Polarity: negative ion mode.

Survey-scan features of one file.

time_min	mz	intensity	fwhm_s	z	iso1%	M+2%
6.23	163.843	3.5e0	6	-	-	-
6.24	115.919	1.5e1	19	-	-	-
6.24	561.322	1.0e1	4	-	-	-
6.24	122.895	6.9e0	5	-	-	-
6.25	667.364	6.1e0	3	-	-	-
6.25	469.160	5.6e0	4	-	-	-
6.26	523.346	1.3e1	7	-	-	-
6.26	677.155	1.0e1	4	-	-	-
6.26	572.226	1.0e1	5	-	-	-
6.26	114.936	6.1e0	4	-	-	-
6.27	118.993	8.1e0	7	-	-	-
6.27	563.342	7.3e0	9	-	-	-
6.28	172.829	1.7e1	4	-	-	-
6.28	117.925	1.3e1	3	-	-	-
6.31	494.111	1.0e1	4	-	-	-
6.32	162.890	6.1e0	4	-	-	-
6.33	134.986	1.0e1	3	-	-	-
6.33	162.837	1.3e1	3	-	-	-
6.33	145.931	1.1e1	9	-	-	-
6.33	103.915	8.1e0	4	-	-	-
6.33	178.971	6.1e0	4	-	-	-
6.33	129.876	5.1e0	5	-	-	-
6.34	162.985	1.0e1	4	-	-	-
6.35	563.333	3.0e0	4	-	-	-
6.36	114.934	6.1e0	6	-	-	-
6.37	170.876	5.1e0	3	-	-	-
6.37	631.077	4.1e0	4	-	-	-
6.38	183.017	1.7e1	3	-	-	-
6.38	677.120	9.1e0	7	-	-	-
6.39	617.253	4.8e0	5	-	-	-
6.39	118.925	4.1e0	5	-	-	-
6.42	641.113	2.1e1	4	-	-	-
6.42	172.828	1.7e1	7	-	-	-
6.42	101.941	7.8e0	5	-	-	-
6.42	199.809	6.1e0	4	-	-	-
6.44	102.946	2.0e1	6	-	-	-
6.44	161.873	1.3e1	3	-	-	-
6.45	163.857	7.4e0	5	-	-	-
6.45	174.867	7.1e0	3	-	-	-
6.46	125.874	3.2e1	26	-	-	-
6.47	195.814	1.0e1	3	-	-	-
6.47	123.900	7.1e0	6	-	-	-
6.47	165.908	6.1e0	5	-	-	-
6.49	624.191	3.7e1	4	-	-	-
6.49	605.342	1.7e1	3	-	-	-
6.49	197.809	1.2e1	8	-	-	-
6.49	145.929	1.2e1	8	-	-	-
6.49	102.949	3.0e1	15	-	-	-
6.49	127.872	1.6e1	15	-	-	-
6.49	162.980	1.1e1	6	-	-	-
6.49	159.865	7.1e0	4	-	-	-
6.50	262.858	1.2e1	3	-	-	-
6.51	170.835	3.3e1	6	-	-	-
6.51	178.976	9.6e0	5	-	-	-
6.51	207.845	6.1e0	7	-	-	-
6.53	174.873	1.0e1	3	-	-	-
6.53	206.970	7.8e0	5	-	-	-
6.53	137.894	4.1e0	5	-	-	-
6.54	172.833	2.1e1	4	-	-	-
6.55	117.926	1.3e1	4	-	-	-
6.55	476.095	5.1e0	5	-	-	-
6.55	115.919	2.1e1	16	-	-	-
6.55	114.940	1.1e1	3	-	-	-
6.55	334.794	4.1e0	5	-	-	-
6.56	138.870	5.1e0	4	-	-	-
6.57	603.337	1.1e1	3	-	-	-
6.57	161.872	7.1e0	6	-	-	-
6.57	178.975	6.1e0	4	-	-	-
6.58	117.931	1.2e1	6	-	-	-
6.58	138.867	4.1e0	4	-	-	-
6.60	160.843	2.2e1	7	-	-	-
6.60	134.876	1.0e1	4	-	-	-
6.60	127.867	1.6e1	5	-	-	-
6.60	471.191	1.3e1	5	-	-	-
6.60	179.101	4.1e0	7	-	-	-
6.61	492.103	1.0e1	5	-	-	-
6.62	168.839	2.2e1	6	-	-	-
6.62	195.807	1.2e1	6	-	-	-
6.64	170.837	3.6e1	11	-	-	-
6.66	137.008	4.9e1	19	-	-	-
6.66	146.936	1.4e1	13	-	-	-
6.66	162.986	9.1e0	7	-	-	-
6.66	174.872	9.1e0	4	-	-	-
6.67	490.122	1.9e1	5	-	-	-
6.68	444.129	1.5e1	7	-	-	-
6.68	118.993	7.1e0	3	-	-	-
6.68	128.929	4.1e0	3	-	-	-
6.69	127.872	2.1e1	5	-	-	-
6.69	136.900	7.1e0	4	-	-	-
6.70	172.831	2.3e1	13	-	-	-
6.71	136.865	6.5e0	6	-	-	-
6.71	160.841	1.8e1	3	-	-	-
6.71	124.894	5.1e0	3	-	-	-
6.72	159.871	9.4e0	6	-	-	-
6.73	102.951	3.0e1	3	-	-	-
6.73	125.874	2.9e1	22	-	-	-
6.73	168.838	1.8e1	7	-	-	-
6.73	114.933	6.4e0	4	-	-	-
6.74	162.982	1.0e1	7	-	-	-
6.74	100.930	9.2e0	5	-	-	-
6.74	179.915	4.1e0	5	-	-	-
6.75	122.892	9.6e0	5	-	-	-
6.76	170.831	2.5e1	3	-	-	-
6.76	507.262	7.1e0	5	-	-	-
6.76	543.313	6.1e0	5	-	-	-
6.77	161.865	1.4e1	3	-	-	-
6.77	178.863	6.4e0	3	-	-	-
6.78	117.930	1.3e1	6	-	-	-
6.79	227.790	5.6e0	4	-	-	-
6.80	162.838	1.9e1	16	-	-	-
6.80	162.891	9.1e0	2	-	-	-
6.80	617.325	5.1e0	3	-	-	-
6.81	444.132	3.4e1	4	-	-	-
6.81	221.838	4.1e0	6	-	-	-
6.81	120.902	3.0e0	5	-	-	-
6.82	138.874	7.1e0	5	-	-	-
6.82	143.872	4.1e0	2	-	-	-
6.82	151.877	7.0e0	7	-	-	-
6.82	177.847	3.5e0	5	-	-	-
6.83	115.922	2.6e1	6	-	-	-
6.83	135.903	7.1e0	4	-	-	-
6.83	118.995	5.1e0	8	-	-	-
6.84	103.916	1.3e1	6	-	-	-
6.84	163.865	1.2e1	5	-	-	-
6.84	217.862	8.1e0	5	-	-	-
6.84	165.903	7.1e0	4	-	-	-
6.85	160.846	2.1e1	5	-	-	-
6.85	100.934	1.5e1	4	-	-	-
6.85	101.936	1.0e1	3	-	-	-
6.85	307.859	4.1e0	5	-	-	-
6.86	103.921	1.5e1	14	-	-	-
6.86	174.873	1.2e1	7	-	-	-
6.86	603.351	8.1e0	4	-	-	-
6.86	138.867	3.0e0	5	-	-	-
6.86	525.696	3.0e0	3	-	-	-
6.87	127.869	2.1e1	10	-	-	-
6.87	605.333	5.1e0	5	-	-	-
6.87	479.249	1.0e1	5	-	-	-
6.87	178.978	9.4e0	7	-	-	-
6.87	270.858	3.3e0	4	-	-	-
6.88	199.805	1.1e1	11	-	-	-
6.88	188.837	3.1e0	3	-	-	-
6.88	128.932	3.0e0	3	-	-	-
6.89	102.948	3.4e1	11	-	-	-
6.89	172.833	2.2e1	5	-	-	-
6.89	174.829	1.1e1	4	-	-	-
6.89	143.864	6.1e0	5	-	-	-
6.89	162.898	4.1e0	4	-	-	-
6.89	300.879	3.0e0	5	-	-	-
6.90	112.986	7.7e0	2	-	-	-
6.90	126.878	6.1e0	4	-	-	-
6.91	127.872	1.5e1	3	-	-	-
6.91	252.826	3.0e0	8	-	-	-
6.91	501.287	3.0e0	4	-	-	-
6.92	195.814	1.9e1	4	-	-	-
6.92	100.931	1.3e1	7	-	-	-
6.92	118.938	7.6e0	5	-	-	-
6.92	176.823	7.1e0	5	-	-	-
6.92	122.891	7.1e0	6	-	-	-
6.93	163.851	1.1e1	5	-	-	-
6.93	114.937	7.1e0	4	-	-	-
6.93	126.888	3.0e0	5	-	-	-
6.93	170.834	3.0e1	5	-	-	-
6.93	160.843	2.6e1	5	-	-	-
6.94	197.805	2.6e1	11	-	-	-
6.94	197.853	6.9e0	2	-	-	-
6.94	153.865	4.9e0	2	-	-	-
6.94	147.893	3.0e0	3	-	-	-
6.95	112.980	6.1e0	4	-	-	-
6.97	115.922	1.8e1	5	-	-	-
6.97	378.765	5.1e0	3	-	-	-
6.98	164.838	7.1e0	7	-	-	-
6.98	162.934	5.1e0	2	-	-	-
6.98	170.836	3.3e1	5	-	-	-
6.98	117.928	1.2e1	10	-	-	-
6.98	128.926	4.1e0	4	-	-	-
7.00	127.869	2.2e1	6	-	-	-
7.00	107.904	3.0e0	4	-	-	-
7.01	187.849	6.7e0	4	-	-	-
7.01	136.906	5.1e0	4	-	-	-
7.02	134.891	6.5e0	4	-	-	-
7.04	195.817	2.1e1	3	-	-	-
7.04	122.895	8.1e0	9	-	-	-
7.04	163.870	7.6e0	6	-	-	-
7.04	178.847	5.5e0	4	-	-	-
7.04	199.867	3.0e0	5	-	-	-
7.04	387.784	3.0e0	5	-	-	-
7.04	170.833	3.7e1	11	-	-	-
7.04	162.838	2.3e1	12	-	-	-
7.04	168.835	1.6e1	8	-	-	-
7.04	125.904	5.1e0	3	-	-	-
7.04	101.936	4.9e0	5	-	-	-
7.06	146.944	1.5e1	3	-	-	-
7.06	178.976	8.8e0	5	-	-	-
7.07	172.832	2.4e1	6	-	-	-
7.07	160.845	2.2e1	6	-	-	-
7.08	145.933	1.4e1	5	-	-	-
7.08	174.879	7.1e0	4	-	-	-
7.08	134.979	6.1e0	3	-	-	-
7.08	157.868	6.1e0	3	-	-	-
7.08	112.989	6.1e0	4	-	-	-
7.08	216.880	3.0e0	5	-	-	-
7.09	164.833	1.3e1	4	-	-	-
7.09	101.942	1.2e1	6	-	-	-
7.09	147.896	4.1e0	3	-	-	-
7.09	206.815	4.1e0	3	-	-	-
7.09	289.778	3.0e0	7	-	-	-
7.09	143.862	6.1e0	5	-	-	-
7.09	105.927	4.1e0	5	-	-	-
7.10	183.016	1.3e1	5	-	-	-
7.10	129.869	7.1e0	3	-	-	-
7.11	160.839	2.5e1	4	-	-	-
7.11	199.806	1.4e1	4	-	-	-
7.11	103.918	1.4e1	4	-	-	-
7.11	162.898	4.4e0	3	-	-	-
7.11	561.332	4.1e0	3	-	-	-
7.11	133.016	3.0e0	4	-	-	-
7.13	195.814	2.4e1	4	-	-	-
7.13	327.216	5.1e0	4	-	-	-
7.14	168.835	2.5e1	10	-	-	-
7.14	215.133	4.1e0	5	-	-	-
7.15	174.826	1.6e1	11	-	-	-
7.15	183.012	1.4e1	6	-	-	-
7.15	186.874	4.1e0	4	-	-	-
7.16	114.933	9.1e0	4	-	-	-
7.17	102.948	2.6e1	11	-	-	-
7.17	125.926	3.9e0	5	-	-	-
7.18	162.979	9.1e0	5	-	-	-
7.18	151.920	5.6e0	6	-	-	-
7.19	134.890	9.1e0	6	-	-	-
7.19	273.803	4.1e0	3	-	-	-
7.20	159.872	1.1e1	4	-	-	-
7.20	199.854	8.1e0	7	-	-	-
7.20	170.833	3.9e1	9	-	-	-
7.20	114.940	1.4e1	4	-	-	-
7.20	206.973	1.4e1	4	-	-	-
7.20	126.876	5.1e0	3	-	-	-
7.20	708.296	4.1e0	2	-	-	-
7.21	197.804	2.5e1	5	-	-	-
7.21	164.843	9.1e0	6	-	-	-
7.23	197.808	3.1e1	12	-	-	-
7.25	159.866	1.2e1	5	-	-	-
7.25	129.868	8.1e0	4	-	-	-
7.25	187.850	7.7e0	4	-	-	-
7.25	176.830	6.1e0	4	-	-	-
7.25	208.837	4.1e0	4	-	-	-
7.25	101.921	3.0e0	5	-	-	-
7.26	127.871	3.0e1	12	-	-	-
7.26	101.943	9.1e0	4	-	-	-
7.26	118.991	8.1e0	11	-	-	-
7.26	221.856	3.0e0	5	-	-	-
7.27	160.840	3.0e1	5	-	-	-
7.27	129.934	5.1e0	5	-	-	-
7.28	162.841	2.9e1	10	-	-	-
7.28	162.984	1.0e1	6	-	-	-
7.28	430.797	3.0e0	4	-	-	-
7.29	100.931	1.3e1	20	-	-	-
7.29	496.708	5.1e0	5	-	-	-
7.29	162.894	5.1e0	4	-	-	-
7.29	263.867	3.0e0	9	-	-	-
7.30	114.936	8.1e0	6	-	-	-
7.31	145.927	1.1e1	4	-	-	-
7.31	182.851	7.1e0	5	-	-	-
7.31	123.898	7.1e0	4	-	-	-
7.32	103.921	1.4e1	19	-	-	-
7.32	144.885	5.1e0	3	-	-	-
7.32	404.103	3.6e0	4	-	-	-
7.33	162.838	2.7e1	6	-	-	-
7.33	195.815	2.3e1	3	-	-	-
7.33	138.871	3.0e0	5	-	-	-
7.33	330.743	3.0e0	2	-	-	-
7.33	263.867	3.0e0	9	-	-	-
7.34	128.932	3.0e0	4	-	-	-
7.35	529.247	3.0e0	3	-	-	-
7.36	195.812	2.3e1	4	-	-	-
7.36	218.860	7.1e0	4	-	-	-
7.36	143.860	7.0e0	3	-	-	-
7.36	129.870	5.1e0	10	-	-	-
7.37	163.849	1.3e1	6	-	-	-
7.38	168.838	3.0e1	6	-	-	-
7.38	173.870	1.1e1	3	-	-	-
7.38	118.932	9.1e0	6	-	-	-
7.39	103.919	1.3e1	7	-	-	-
7.40	146.938	1.7e1	7	-	-	-
7.40	206.969	1.3e1	4	-	-	-
7.40	190.923	8.1e0	5	-	-	-
7.41	125.872	3.7e1	7	-	-	-
7.42	145.931	1.1e1	7	-	-	-
7.42	162.982	7.1e0	6	-	-	-
7.42	136.911	5.1e0	6	-	-	-
7.42	150.908	4.1e0	3	-	-	-
7.42	175.846	4.1e0	4	-	-	-
7.42	157.858	8.1e0	5	-	-	-
7.42	138.868	5.1e0	9	-	-	-
7.42	405.093	3.0e0	4	-	-	-
7.43	101.937	8.1e0	3	-	-	-
7.44	172.830	2.4e1	6	-	-	-
7.44	113.930	3.0e0	5	-	-	-
7.45	127.870	2.9e1	19	-	-	-
7.45	178.973	9.1e0	4	-	-	-
7.45	144.901	4.1e0	5	-	-	-
7.46	207.841	9.1e0	6	-	-	-
7.46	114.935	5.1e0	10	-	-	-
7.47	270.850	4.2e0	4	-	-	-
7.47	129.937	3.0e0	4	-	-	-
7.48	136.865	8.1e0	5	-	-	-
7.48	182.861	4.1e0	5	-	-	-
7.49	199.804	2.2e1	10	-	-	-
7.50	170.833	3.5e1	19	-	-	-
7.50	146.934	1.5e1	7	-	-	-
7.50	174.877	1.1e1	5	-	-	-
7.51	168.838	2.5e1	7	-	-	-
7.52	126.880	6.9e0	8	-	-	-
7.52	677.138	3.0e0	3	-	-	-
7.53	172.829	2.6e1	3	-	-	-
7.53	112.989	4.1e0	4	-	-	-
7.53	104.925	4.1e0	5	-	-	-
7.53	153.876	6.1e0	3	-	-	-
7.54	159.869	1.4e1	5	-	-	-
7.54	171.875	5.1e0	3	-	-	-
7.55	458.143	1.2e1	2	-	-	-
7.55	145.928	1.2e1	7	-	-	-
7.55	134.983	7.1e0	4	-	-	-
7.55	190.928	6.1e0	4	-	-	-
7.56	197.807	3.1e1	11	-	-	-
7.56	100.932	1.8e1	4	-	-	-
7.56	135.897	7.1e0	5	-	-	-
7.57	208.828	5.1e0	3	-	-	-
7.57	601.113	3.0e0	4	-	-	-
7.58	155.866	7.1e0	4	-	-	-
7.58	101.934	5.2e0	3	-	-	-
7.59	183.014	2.0e1	12	-	-	-
7.59	163.866	1.6e1	4	-	-	-
7.59	207.836	7.1e0	3	-	-	-
7.59	229.012	6.7e0	7	-	-	-
7.59	205.838	1.1e1	3	-	-	-
7.59	128.924	3.0e0	5	-	-	-
7.60	121.025	3.0e0	4	-	-	-
7.61	117.929	1.7e1	4	-	-	-
7.62	162.979	1.1e1	3	-	-	-
7.62	425.097	5.1e0	4	-	-	-
7.63	242.812	3.0e0	7	-	-	-
7.64	180.859	8.1e0	3	-	-	-
7.64	195.810	2.4e1	10	-	-	-
7.64	157.858	8.1e0	6	-	-	-
7.64	153.873	4.6e0	5	-	-	-
7.65	137.008	4.7e1	58	-	-	-
7.65	124.894	5.1e0	7	-	-	-
7.66	216.862	5.1e0	8	-	-	-
7.67	164.839	1.6e1	3	-	-	-
7.68	101.942	1.1e1	4	-	-	-
7.69	134.893	1.7e1	7	-	-	-
7.69	141.870	7.1e0	4	-	-	-
7.69	186.879	5.2e0	4	-	-	-
7.69	178.993	4.1e0	4	-	-	-
7.70	103.921	1.4e1	8	-	-	-
7.70	162.840	3.0e1	26	-	-	-
7.70	174.832	1.1e1	6	-	-	-
7.70	112.983	6.1e0	4	-	-	-
7.70	113.932	3.0e0	3	-	-	-
7.72	117.921	1.1e1	4	-	-	-
7.72	114.928	6.5e0	7	-	-	-
7.73	128.925	4.1e0	5	-	-	-
7.75	206.974	1.3e1	4	-	-	-
7.75	102.947	2.5e1	6	-	-	-
7.75	161.868	1.9e1	3	-	-	-
7.76	157.864	9.1e0	3	-	-	-
7.76	177.840	6.1e0	4	-	-	-
7.76	112.989	3.0e0	3	-	-	-
7.77	170.832	3.2e1	8	-	-	-
7.77	172.828	2.5e1	5	-	-	-
7.77	134.987	1.1e1	6	-	-	-
7.77	151.867	3.2e0	4	-	-	-
7.78	180.864	9.1e0	4	-	-	-
7.79	145.928	1.1e1	9	-	-	-
7.79	143.869	7.0e0	5	-	-	-
7.80	125.874	4.3e1	19	-	-	-
7.80	168.840	2.2e1	9	-	-	-
7.80	183.013	1.5e1	12	-	-	-
7.80	100.927	1.1e1	13	-	-	-
7.81	117.940	8.1e0	5	-	-	-
7.81	176.847	6.1e0	2	-	-	-
7.81	201.854	3.0e0	4	-	-	-
7.81	178.857	1.2e1	3	-	-	-
7.82	127.868	2.6e1	3	-	-	-
7.82	114.935	7.1e0	4	-	-	-
7.82	201.799	6.1e0	5	-	-	-
7.82	122.890	6.1e0	2	-	-	-
7.83	216.866	4.1e0	5	-	-	-
7.84	118.991	6.7e0	5	-	-	-
7.85	208.831	6.1e0	4	-	-	-
7.86	141.867	1.1e1	10	-	-	-
7.86	162.984	9.1e0	4	-	-	-
7.86	190.927	5.1e0	3	-	-	-
7.86	481.087	3.0e0	3	-	-	-
7.87	162.980	1.3e1	4	-	-	-
7.87	135.895	7.1e0	5	-	-	-
7.88	123.900	5.1e0	4	-	-	-
7.90	170.836	2.5e1	4	-	-	-
7.90	518.097	4.1e0	3	-	-	-
